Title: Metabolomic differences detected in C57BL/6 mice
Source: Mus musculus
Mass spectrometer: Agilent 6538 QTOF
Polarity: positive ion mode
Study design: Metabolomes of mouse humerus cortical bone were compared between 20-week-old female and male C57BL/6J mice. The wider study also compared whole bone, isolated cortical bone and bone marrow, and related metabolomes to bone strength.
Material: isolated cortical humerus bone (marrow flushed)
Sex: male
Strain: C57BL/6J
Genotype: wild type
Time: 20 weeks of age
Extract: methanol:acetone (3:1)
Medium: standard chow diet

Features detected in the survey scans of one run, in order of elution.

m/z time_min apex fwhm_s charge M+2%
245.950 5.11 6.2e3 12 - -
599.378 5.11 4.8e3 10 1 -
527.344 5.11 4.6e3 11 - -
434.236 5.11 4.0e3 10 - -
246.103 5.11 4.0e3 10 - -
828.502 5.11 3.6e3 11 - -
567.990 5.11 3.2e3 7 - -
616.320 5.11 2.9e3 10 - -
268.268 5.11 2.7e3 15 - -
718.434 5.11 2.6e3 8 - -
608.266 5.11 2.6e3 8 - -
762.405 5.11 2.5e3 15 - -
546.279 5.11 2.5e3 8 - -
542.343 5.11 2.3e3 11 - -
567.269 5.11 2.1e3 8 - -
414.981 5.11 2.0e3 7 - -
676.348 5.11 2.0e3 11 - -
724.469 5.13 8.1e3 11 1 -
307.254 5.13 7.2e3 8 - -
261.139 5.13 6.6e3 10 - -
156.100 5.13 6.2e3 10 - -
399.006 5.13 6.2e3 14 - -
420.989 5.13 6.1e3 10 - -
153.086 5.13 6.0e3 11 - -
557.357 5.13 5.9e3 14 - -
405.017 5.13 5.6e3 10 - -
360.998 5.13 5.5e3 11 - -
145.166 5.13 4.8e3 8 - -
214.222 5.13 4.4e3 12 - -
527.352 5.13 4.3e3 11 - -
425.748 5.13 4.0e3 7 - -
465.342 5.13 3.8e3 10 - -
441.323 5.13 3.8e3 7 - -
500.337 5.13 3.6e3 14 - -
750.421 5.13 3.5e3 15 - -
531.272 5.13 3.5e3 8 - -
607.263 5.13 3.4e3 8 - -
515.290 5.13 3.3e3 10 - -
198.121 5.13 3.3e3 5 - -
243.090 5.13 3.1e3 8 - -
